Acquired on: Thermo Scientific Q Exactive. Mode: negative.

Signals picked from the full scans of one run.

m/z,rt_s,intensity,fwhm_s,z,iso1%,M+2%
118.918,63,6.0e5,2,-,-,-
160.935,64,7.2e5,6,-,-,-
91.022,66,4.6e5,2,-,-,-
158.939,66,4.4e5,6,-,-,-
698.286,67,1.1e6,4,1,32,-
165.041,68,2.1e7,6,1,5,6
393.278,68,2.9e6,7,1,21,33
91.022,68,2.7e6,2,-,-,-
695.312,68,2.7e6,6,1,36,9
166.040,68,2.3e6,6,-,-,-
489.277,68,1.7e6,4,1,29,6
723.594,68,9.9e5,6,1,53,16
225.062,68,7.9e5,6,-,-,-
417.592,68,7.4e5,6,1,31,-
445.353,68,6.0e5,7,1,25,-
388.156,68,5.2e5,8,-,-,-
457.226,68,4.4e5,4,1,29,-
484.305,68,3.5e5,5,-,-,-
607.095,68,3.3e5,4,-,-,-
417.322,69,1.2e8,7,1,26,3
313.078,69,1.5e7,7,1,20,2
473.282,69,7.3e6,5,1,30,5
149.009,69,4.6e6,6,1,4,6
93.001,69,8.7e5,6,-,-,-
429.194,69,7.5e5,4,1,19,-
433.066,69,6.1e5,7,1,22,21
387.097,69,5.5e5,5,1,28,-
521.082,69,5.1e5,6,1,42,33
421.227,69,3.3e5,4,-,-,-
437.240,69,5.9e5,12,1,24,-
146.966,69,4.5e5,7,-,-,-
150.009,69,3.8e5,6,-,-,-
339.200,70,1.8e6,5,1,18,7
389.043,70,1.5e6,5,1,18,-
371.066,70,9.4e5,6,1,23,20
420.296,70,8.9e5,7,1,28,-
417.047,70,8.0e5,7,1,27,-
392.265,70,5.1e5,6,-,-,-
309.174,70,4.6e5,4,-,-,-
74.990,70,4.0e5,6,-,-,-
507.030,70,3.8e5,6,1,39,30
389.291,70,2.2e8,6,1,23,3
239.060,70,2.4e7,8,1,6,11
223.028,70,1.5e7,8,-,-,-
667.532,70,7.2e6,5,1,43,10
695.563,70,5.3e6,6,1,39,8
365.246,70,4.3e6,6,1,17,27
325.184,70,3.9e6,5,1,20,5
447.064,70,2.0e6,6,1,31,21
265.148,70,2.0e6,5,1,12,-
315.075,70,1.9e6,6,1,6,5
666.536,70,1.7e6,6,-,-,-
389.536,70,1.6e6,6,1,23,-
694.567,70,1.2e6,6,-,-,-
403.306,70,1.2e6,7,1,23,-
375.275,70,1.1e6,6,1,23,-
359.048,70,9.7e5,6,1,21,17
417.597,70,8.9e5,5,1,18,-
314.082,70,8.8e5,7,1,32,13
361.260,70,8.6e5,5,-,-,-
361.187,70,5.7e5,8,-,-,-
461.348,70,4.7e5,6,1,40,-
864.575,70,4.4e5,5,1,76,-
427.287,70,3.9e5,6,-,-,-
415.306,70,3.8e5,5,1,26,-
413.272,70,3.6e5,5,-,-,-
868.607,70,3.3e5,5,1,57,-
866.591,70,3.2e5,5,1,55,-
311.169,71,5.3e6,5,1,17,4
240.059,71,3.6e6,8,1,7,7
297.047,71,3.2e6,7,1,6,14
840.575,71,1.7e6,5,1,50,11
433.317,71,1.6e6,5,1,20,-
389.540,71,1.4e6,5,2,25,-
389.047,71,1.1e6,6,1,25,-
431.301,71,8.9e5,5,1,25,-
491.359,71,6.6e5,5,1,33,-
417.052,71,5.6e5,8,-,-,-
433.011,71,3.6e5,5,-,-,-
297.153,71,2.2e6,5,1,18,-
224.028,71,2.2e6,8,1,5,7
463.327,71,1.8e6,5,1,26,-
305.215,71,1.0e6,4,1,13,-
403.270,71,8.3e5,5,1,27,-
298.047,71,6.0e5,7,-,-,-
233.155,71,4.8e5,9,-,-,-
373.045,72,3.4e6,7,1,20,18
374.245,72,3.0e6,7,1,21,-
473.218,72,2.8e6,6,1,28,5
434.266,72,2.8e6,6,1,22,-
291.200,72,2.8e6,3,1,15,-
225.025,72,1.2e6,8,-,-,-
224.032,72,7.4e5,7,-,-,-
445.199,72,4.5e5,5,-,-,-
321.174,72,4.0e5,3,-,-,-
223.134,72,3.6e5,11,-,-,-
343.170,72,3.6e5,8,-,-,-
283.264,73,5.3e7,3,1,20,1
411.067,73,2.8e7,5,1,18,31
277.184,73,5.5e6,3,1,12,4
